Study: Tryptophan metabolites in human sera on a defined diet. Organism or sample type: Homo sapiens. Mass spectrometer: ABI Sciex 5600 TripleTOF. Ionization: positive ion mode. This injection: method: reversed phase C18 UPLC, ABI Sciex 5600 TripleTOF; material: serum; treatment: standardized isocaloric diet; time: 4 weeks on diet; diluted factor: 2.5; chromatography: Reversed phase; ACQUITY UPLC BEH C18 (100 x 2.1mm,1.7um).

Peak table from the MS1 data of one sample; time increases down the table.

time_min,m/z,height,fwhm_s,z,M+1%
4.33,148.948,1.2e2,7,-,-
4.33,270.309,1.2e2,9,-,-
4.33,147.129,1.1e2,37,-,-
4.33,101.948,1.1e2,74,-,-
4.33,200.113,1.0e2,14,-,-
4.33,195.120,9.9e1,14,-,-
4.33,125.996,8.4e1,18,-,-
4.33,172.992,5.8e1,23,-,-
4.33,148.108,4.3e1,14,-,-
4.37,126.066,1.5e2,14,-,-
4.37,209.104,1.3e2,25,-,-
4.37,105.964,3.5e1,16,-,-
4.41,279.192,9.7e1,21,-,-
4.41,154.981,9.4e1,60,-,-
4.41,121.076,8.3e1,12,-,-
4.41,133.041,8.2e1,12,-,-
4.41,178.140,7.3e1,23,-,-
4.41,121.039,6.9e1,39,-,-
4.41,74.942,4.4e1,23,-,-
4.41,88.082,3.9e1,14,-,-
4.45,197.149,5.3e2,16,-,-
4.45,53.847,8.2e1,83,-,-
4.45,223.089,5.2e1,25,-,-
4.49,160.148,7.0e2,9,-,-
4.49,143.120,2.9e2,11,-,-
4.49,161.028,1.3e2,25,-,-
4.49,188.090,1.3e2,23,-,-
4.49,167.087,6.6e1,18,-,-
4.53,142.136,8.6e2,7,-,-
4.53,116.986,6.8e1,46,-,-
4.53,206.107,6.4e1,16,-,-
4.53,223.933,5.3e1,21,-,-
4.56,180.118,7.2e2,9,-,-
4.56,145.943,6.2e2,37,-,-
4.56,124.976,6.0e2,126,-,-
4.56,158.133,3.9e2,11,-,-
4.56,186.975,3.7e2,67,-,-
4.56,155.121,3.6e2,14,-,-
4.56,95.093,3.2e2,11,-,-
4.56,236.964,2.8e2,126,-,-
4.56,141.105,2.6e2,11,-,-
4.56,235.194,2.2e2,11,-,-
4.56,367.344,2.2e2,18,-,-
4.56,94.073,1.8e2,18,-,-
4.56,183.121,1.7e2,14,-,-
4.56,225.283,1.6e2,28,-,-
4.56,351.345,1.6e2,23,-,-
4.56,167.123,1.5e2,14,-,-
4.56,101.067,1.4e2,23,-,-
4.56,153.069,1.4e2,11,-,-
4.56,115.097,1.2e2,53,-,-
4.56,135.057,1.2e2,32,-,-
4.56,165.108,1.1e2,21,-,-
4.56,155.016,1.0e2,28,-,-
4.56,138.991,1.0e2,28,-,-
4.56,171.095,9.7e1,39,-,-
4.56,132.975,9.1e1,41,-,-
4.56,157.098,7.9e1,37,-,-
4.56,102.064,6.6e1,46,-,-
4.56,109.037,6.4e1,12,-,-
4.56,208.121,6.3e1,28,-,-
4.56,193.936,6.1e1,16,-,-
4.56,181.952,5.9e1,18,-,-
4.60,172.114,2.7e2,11,-,-
4.60,137.109,1.4e2,16,-,-
4.60,170.099,5.8e1,14,-,-
4.64,208.966,4.8e2,44,-,-
4.64,205.107,3.6e2,21,-,-
4.64,125.072,2.6e2,11,-,-
4.64,191.955,2.4e2,18,-,-
4.64,191.129,2.0e2,9,-,-
4.64,234.118,1.8e2,30,-,-
4.64,160.113,1.5e2,9,-,-
4.64,97.072,1.4e2,14,-,-
4.64,221.137,1.3e2,23,-,-
4.64,110.018,9.0e1,87,-,-
4.64,118.948,8.4e1,51,-,-
4.64,139.053,7.8e1,69,-,-
4.68,213.134,8.9e2,9,-,-
4.68,153.106,8.4e2,9,-,-
4.68,98.104,7.5e2,11,-,-
4.68,195.121,6.5e2,14,-,-
4.68,177.109,4.5e2,14,-,-
4.68,69.049,2.6e2,30,-,-
4.68,358.241,1.7e2,18,-,-
4.68,193.105,1.2e2,23,-,-
4.68,355.152,7.2e1,18,-,-
4.68,177.969,6.0e1,12,-,-
4.68,79.005,5.9e1,41,-,-
4.72,352.353,8.2e2,18,-,-
4.72,391.331,3.9e2,23,1,32
4.72,241.279,3.2e2,9,-,-
4.72,100.965,3.0e2,101,-,-
4.72,120.091,2.8e2,18,-,-
4.72,227.153,2.5e2,23,-,-
4.72,371.144,2.1e2,39,-,-
4.72,187.079,1.9e2,25,-,-
4.72,305.190,1.8e2,14,-,-
4.72,278.254,1.7e2,14,-,-
4.72,113.043,1.6e2,11,-,-
